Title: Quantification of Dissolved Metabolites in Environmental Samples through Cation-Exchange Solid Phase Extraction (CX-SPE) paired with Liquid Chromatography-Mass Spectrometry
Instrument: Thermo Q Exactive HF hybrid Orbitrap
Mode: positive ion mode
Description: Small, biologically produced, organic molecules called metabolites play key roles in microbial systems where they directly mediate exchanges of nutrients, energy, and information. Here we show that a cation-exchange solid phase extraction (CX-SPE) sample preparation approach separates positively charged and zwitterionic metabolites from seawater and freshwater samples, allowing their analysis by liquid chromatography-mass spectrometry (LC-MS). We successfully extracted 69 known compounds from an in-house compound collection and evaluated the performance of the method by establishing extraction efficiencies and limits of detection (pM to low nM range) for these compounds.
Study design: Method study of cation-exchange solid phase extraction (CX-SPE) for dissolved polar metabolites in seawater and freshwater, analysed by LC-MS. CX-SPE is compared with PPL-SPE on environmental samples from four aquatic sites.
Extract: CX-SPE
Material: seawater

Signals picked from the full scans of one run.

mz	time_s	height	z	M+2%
536.167	357	1.9e4	-	-
352.162	358	6.3e4	-	-
164.062	358	4.1e4	-	-
213.160	358	3.7e4	-	-
345.181	358	3.3e4	-	-
120.066	358	3.1e4	-	-
372.961	358	3.1e4	-	-
493.327	358	2.8e4	-	-
299.161	358	2.7e4	-	-
78.035	359	6.3e4	-	-
107.071	359	3.7e4	-	-
148.039	359	3.1e4	-	-
141.229	359	3.1e4	-	-
506.040	359	2.3e4	-	-
62.061	360	1.2e5	-	-
132.102	360	1.1e5	-	-
140.639	360	9.3e4	-	-
141.511	360	7.8e4	-	-
113.079	360	3.6e4	-	-
142.522	360	2.9e4	-	-
398.265	360	2.0e4	-	-
79.042	361	6.4e4	-	-
96.077	361	6.3e4	-	-
99.094	361	4.8e4	-	-
126.086	361	4.5e4	-	-
212.901	361	3.0e4	-	-
148.112	361	2.6e4	-	-
144.081	362	6.0e4	-	-
95.070	362	3.7e4	-	-
198.186	362	2.3e4	-	-
166.050	363	6.3e4	-	-
227.245	363	5.7e4	-	-
91.042	363	3.9e4	-	-
139.098	363	3.2e4	-	-
141.641	363	3.0e4	-	-
84.081	363	2.3e4	-	-
119.061	364	1.3e5	-	-
353.207	364	5.0e4	-	-
474.269	364	4.7e4	-	-
211.108	364	3.6e4	-	-
261.160	364	2.6e4	-	-
122.060	364	2.3e4	-	-
343.296	364	7.4e4	-	-
96.077	364	7.0e4	-	-
331.202	364	4.6e4	-	-
120.067	364	3.9e4	-	-
315.301	364	3.8e4	-	-
467.147	364	3.4e4	-	-
239.149	364	2.6e4	-	-
268.014	365	1.4e5	-	-
163.056	365	1.2e5	-	-
503.124	365	7.5e4	-	-
216.095	365	3.0e4	-	-
232.062	365	2.6e4	-	-
257.152	366	9.5e4	-	-
201.131	366	6.7e4	-	-
93.045	366	6.6e4	-	-
141.197	366	5.3e4	-	-
222.113	366	4.2e4	-	-
399.347	366	3.4e4	-	-
148.039	366	3.3e4	-	-
399.972	366	2.6e4	-	-
124.076	367	4.4e4	-	-
164.062	367	4.1e4	-	-
181.097	367	3.6e4	-	-
120.081	367	3.2e4	-	-
475.143	367	2.2e4	-	-
97.051	368	2.8e4	-	-
144.087	369	5.1e4	-	-
294.033	369	4.8e4	-	-
398.125	369	4.5e4	-	-
139.988	369	4.0e4	-	-
474.145	369	3.1e4	-	-
316.176	369	3.0e4	-	-
198.149	369	2.4e4	-	-
185.129	369	2.0e4	-	-
416.216	369	2.0e4	-	-
105.045	370	1.2e5	-	-
106.066	370	1.9e4	-	-
257.165	371	6.7e4	-	-
171.085	371	3.4e4	-	-
198.113	371	2.0e4	-	-
163.076	372	2.9e4	-	-
252.138	372	2.5e4	-	-
355.103	372	2.4e4	-	-
170.097	372	1.8e4	-	-
175.017	373	3.2e4	-	-
127.050	373	3.1e4	-	-
178.058	373	2.8e4	-	-
88.051	373	2.6e4	-	-
131.082	374	6.9e4	-	-
345.181	374	2.9e4	-	-
371.229	374	2.3e4	-	-
150.092	374	2.2e4	-	-
145.986	374	2.1e4	-	-
256.059	375	5.5e4	-	-
150.113	375	2.9e4	-	-
167.118	375	2.9e4	-	-
217.108	375	2.1e4	-	-
161.096	375	1.9e4	-	-
167.045	375	1.7e4	-	-
524.216	375	1.6e4	-	-
149.014	376	2.9e4	-	-
251.055	376	2.6e4	-	-
407.050	376	2.5e4	-	-
245.079	376	1.9e4	-	-
182.081	376	1.7e4	-	-
87.092	377	1.4e5	-	-
151.098	377	1.3e5	-	-
163.098	377	1.2e5	-	-
336.327	377	1.2e5	-	-
140.082	377	1.1e5	-	-
149.082	377	1.0e5	-	-
288.290	377	8.6e4	-	-
492.324	377	8.4e4	1	-
150.103	377	8.4e4	-	-
154.098	377	8.3e4	-	-
290.269	377	7.9e4	-	-
148.087	377	7.8e4	-	-
152.082	377	7.6e4	-	-
175.098	377	7.0e4	-	-
302.306	377	6.8e4	-	-
168.113	377	5.9e4	-	-
138.066	377	5.8e4	-	-
202.108	377	5.8e4	-	-
167.093	377	5.6e4	-	-
114.067	377	5.4e4	-	-
108.056	377	5.2e4	-	-
139.098	377	5.0e4	-	-
722.510	377	4.6e4	-	-
134.071	377	4.6e4	-	-
177.114	377	4.5e4	-	-
207.124	377	4.2e4	-	-
117.066	377	4.0e4	-	-
145.097	377	3.9e4	-	-
137.071	377	3.7e4	-	-
195.088	377	3.6e4	-	-
371.093	377	3.4e4	-	-
258.243	377	3.4e4	-	-
436.343	377	3.1e4	-	-
180.113	377	2.9e4	-	-
246.134	377	2.9e4	-	-
164.119	377	2.8e4	-	-
135.044	377	2.7e4	-	-
194.129	377	2.6e4	-	-
135.067	377	2.6e4	-	-
179.118	377	2.5e4	-	-
680.481	377	2.5e4	-	-
256.264	377	2.5e4	-	-
167.082	377	2.5e4	-	-
244.118	377	2.4e4	-	-
388.254	377	2.1e4	-	-
261.121	377	1.8e4	-	-
105.034	378	2.0e4	-	-
114.055	380	4.5e4	-	-
102.067	380	2.8e4	-	-
115.051	380	1.7e4	-	-
168.066	380	2.2e4	-	-
366.211	380	2.1e4	-	-
134.118	380	1.8e4	-	-
255.207	380	1.8e4	-	-
149.060	380	1.7e4	-	-
128.046	382	2.5e4	-	-
152.107	383	1.8e4	-	-
302.139	383	1.8e4	-	-
78.956	383	1.7e4	-	-
195.027	383	1.0e5	-	-
172.133	383	4.8e4	-	-
220.133	383	2.4e4	-	-
208.170	383	2.2e4	-	-
224.092	383	1.7e4	-	-
505.121	385	3.0e4	-	-
318.301	385	2.1e4	-	-
154.123	385	2.0e4	-	-
112.062	386	6.6e4	-	-
96.056	386	5.8e4	-	-
144.081	386	2.8e4	-	-
94.053	386	2.0e4	-	-
220.170	386	1.7e4	-	-
120.056	387	3.6e4	-	-
126.078	387	3.4e4	-	-
120.081	387	3.3e4	-	-
123.081	387	2.5e4	-	-
139.098	387	2.3e4	-	-
227.184	387	2.2e4	-	-
95.050	387	2.1e4	-	-
134.097	387	2.0e4	-	-
308.197	387	2.0e4	-	-
506.040	387	1.8e4	-	-
105.045	388	1.1e5	-	-
170.118	388	2.7e4	-	-
84.045	388	2.3e4	-	-
151.033	388	2.0e4	-	-
101.108	388	1.8e4	-	-
101.035	389	2.3e4	-	-
121.040	389	2.3e4	-	-
135.067	389	2.3e4	-	-
108.056	389	2.0e4	-	-
286.202	389	2.0e4	-	-
392.192	389	1.8e4	-	-
